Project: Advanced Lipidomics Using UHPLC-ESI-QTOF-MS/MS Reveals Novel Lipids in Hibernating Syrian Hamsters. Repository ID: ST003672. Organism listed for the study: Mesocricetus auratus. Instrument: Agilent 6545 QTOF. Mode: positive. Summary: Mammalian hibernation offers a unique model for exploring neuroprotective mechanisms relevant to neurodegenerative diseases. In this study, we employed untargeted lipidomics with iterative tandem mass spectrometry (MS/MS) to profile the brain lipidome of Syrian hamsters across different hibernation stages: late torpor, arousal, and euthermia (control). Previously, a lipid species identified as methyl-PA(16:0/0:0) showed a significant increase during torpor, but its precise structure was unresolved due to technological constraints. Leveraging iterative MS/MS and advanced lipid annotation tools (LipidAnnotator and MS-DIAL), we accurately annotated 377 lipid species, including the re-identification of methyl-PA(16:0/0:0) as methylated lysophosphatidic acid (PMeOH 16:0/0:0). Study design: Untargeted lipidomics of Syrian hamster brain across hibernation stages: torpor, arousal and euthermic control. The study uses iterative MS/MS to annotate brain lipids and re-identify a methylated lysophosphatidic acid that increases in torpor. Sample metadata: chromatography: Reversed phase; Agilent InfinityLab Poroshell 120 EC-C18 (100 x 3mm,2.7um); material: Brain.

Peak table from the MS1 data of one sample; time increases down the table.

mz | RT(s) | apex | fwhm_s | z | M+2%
806.533 | 356 | 4.2e2 | 4 | - | -
112.112 | 356 | 4.0e2 | 8 | - | -
105.029 | 357 | 6.8e2 | 33 | - | -
167.154 | 357 | 4.5e2 | 21 | - | -
557.450 | 358 | 7.6e2 | 27 | - | -
391.351 | 358 | 5.1e2 | 17 | - | -
860.601 | 358 | 4.7e2 | 19 | - | -
564.359 | 358 | 4.6e2 | 19 | - | -
431.390 | 358 | 4.4e2 | 18 | - | -
628.500 | 358 | 4.0e2 | 15 | - | -
678.506 | 360 | 4.1e2 | 4 | - | -
799.563 | 360 | 3.8e2 | 4 | - | -
881.515 | 361 | 8.1e2 | 5 | - | -
425.365 | 361 | 4.3e2 | 10 | - | -
164.926 | 361 | 3.8e2 | 2 | - | -
742.537 | 362 | 4.8e2 | 10 | - | -
859.532 | 362 | 7.0e2 | 5 | 1 | -
882.518 | 362 | 4.3e2 | 5 | - | -
903.496 | 363 | 5.4e2 | 5 | 1 | -
845.673 | 363 | 6.3e2 | 7 | - | -
148.954 | 363 | 4.6e2 | 9 | - | -
100.076 | 363 | 3.8e2 | 7 | - | -
178.124 | 363 | 3.9e2 | 7 | - | -
327.202 | 363 | 3.8e2 | 5 | - | -
804.583 | 364 | 8.4e2 | 3 | - | -
377.328 | 364 | 4.3e2 | 17 | - | -
788.579 | 364 | 4.0e2 | 8 | - | -
805.579 | 365 | 5.4e2 | 5 | - | -
846.676 | 365 | 4.5e2 | 7 | - | -
198.993 | 365 | 4.0e2 | 17 | - | -
340.393 | 365 | 4.9e2 | 19 | - | -
333.334 | 365 | 3.9e2 | 14 | - | -
241.003 | 366 | 7.3e2 | 11 | - | -
566.526 | 366 | 5.0e2 | 4 | - | -
663.453 | 366 | 4.7e2 | 70 | 1 | -
549.488 | 366 | 4.8e2 | 8 | - | -
760.550 | 366 | 4.2e2 | 5 | - | -
798.562 | 366 | 8.8e2 | 7 | - | -
722.509 | 366 | 5.9e2 | 19 | - | -
178.123 | 367 | 4.5e2 | 5 | - | -
